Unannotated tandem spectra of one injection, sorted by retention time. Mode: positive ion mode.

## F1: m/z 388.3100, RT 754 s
peaks = [(163.114,47),(300.302,35),(325.344,128),(332.267,69),(343.185,135),(355.403,103),(370.388,101),(371.411,999),(372.041,66),(373.393,69)]

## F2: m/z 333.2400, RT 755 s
peaks = [(149.109,35),(195.210,36),(203.163,32),(205.201,43),(211.209,67),(245.207,73),(255.217,94),(263.254,57),(273.256,320),(277.319,54),(287.360,62),(297.311,68),(315.281,999),(316.304,60)]

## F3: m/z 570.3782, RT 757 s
peaks = [(385.438,172),(457.515,163),(459.458,309),(507.429,541),(509.589,207),(511.442,160),(512.593,383),(525.544,362),(535.553,413),(538.559,229),(551.738,304),(552.551,833),(553.592,999),(561.801,165)]

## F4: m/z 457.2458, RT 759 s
peaks = [(325.299,144),(339.333,125),(357.351,161),(393.425,337),(394.452,276),(397.355,318),(399.398,152),(400.851,650),(411.387,304),(412.452,195),(421.409,132),(438.478,324),(439.458,999),(440.454,211)]

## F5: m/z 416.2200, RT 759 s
peaks = [(125.162,39),(235.294,38),(339.343,43),(357.397,36),(360.402,46),(371.436,650),(380.455,37),(381.424,47),(383.402,59),(384.469,80),(397.463,232),(398.468,425),(399.407,999),(400.483,47)]

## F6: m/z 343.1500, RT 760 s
peaks = [(105.103,183),(149.078,63),(205.257,201),(207.255,82),(219.205,55),(221.213,645),(222.033,88),(239.273,45),(283.344,138),(284.321,44),(287.213,999),(287.917,95),(325.381,947),(326.342,123)]

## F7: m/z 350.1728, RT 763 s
peaks = [(136.093,845),(218.223,106),(256.318,207),(333.374,999),(334.165,35)]

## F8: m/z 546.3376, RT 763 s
peaks = [(124.112,382),(170.154,999),(302.196,235),(407.290,91),(425.301,733),(456.319,51),(457.327,408),(485.322,69),(546.338,209)]

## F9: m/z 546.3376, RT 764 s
peaks = [(170.890,47),(407.481,139),(425.480,999),(426.221,94),(440.512,38),(456.523,317),(467.525,100),(483.517,348),(484.193,33),(485.539,453),(499.151,66),(527.656,35),(528.539,66),(529.571,40)]

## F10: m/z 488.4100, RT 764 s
peaks = [(140.114,163),(334.345,94),(348.386,99),(349.379,75),(375.420,218),(376.388,999),(425.457,34),(443.378,85),(470.445,71),(471.354,39)]

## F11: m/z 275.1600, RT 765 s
peaks = [(135.110,101),(149.141,191),(177.211,76),(191.197,149),(201.205,86),(203.213,74),(215.262,101),(217.224,167),(219.247,570),(229.230,150),(231.283,129),(233.269,166),(239.284,67),(257.274,999)]

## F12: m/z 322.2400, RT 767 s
peaks = [(121.135,134),(123.078,114),(135.174,61),(167.137,60),(196.240,56),(220.126,93),(245.279,62),(248.303,54),(263.311,78),(264.320,243),(277.226,113),(303.335,289),(304.321,999),(305.347,279)]

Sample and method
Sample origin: Homo sapiens
Instrument: LTQ Orbitrap Velos
Preparation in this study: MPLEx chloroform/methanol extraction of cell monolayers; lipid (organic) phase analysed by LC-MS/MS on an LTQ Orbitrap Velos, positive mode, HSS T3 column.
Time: 48 h
Method: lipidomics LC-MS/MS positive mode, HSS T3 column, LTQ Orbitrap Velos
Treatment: mock infection
Material: primary human airway epithelial cells
Study: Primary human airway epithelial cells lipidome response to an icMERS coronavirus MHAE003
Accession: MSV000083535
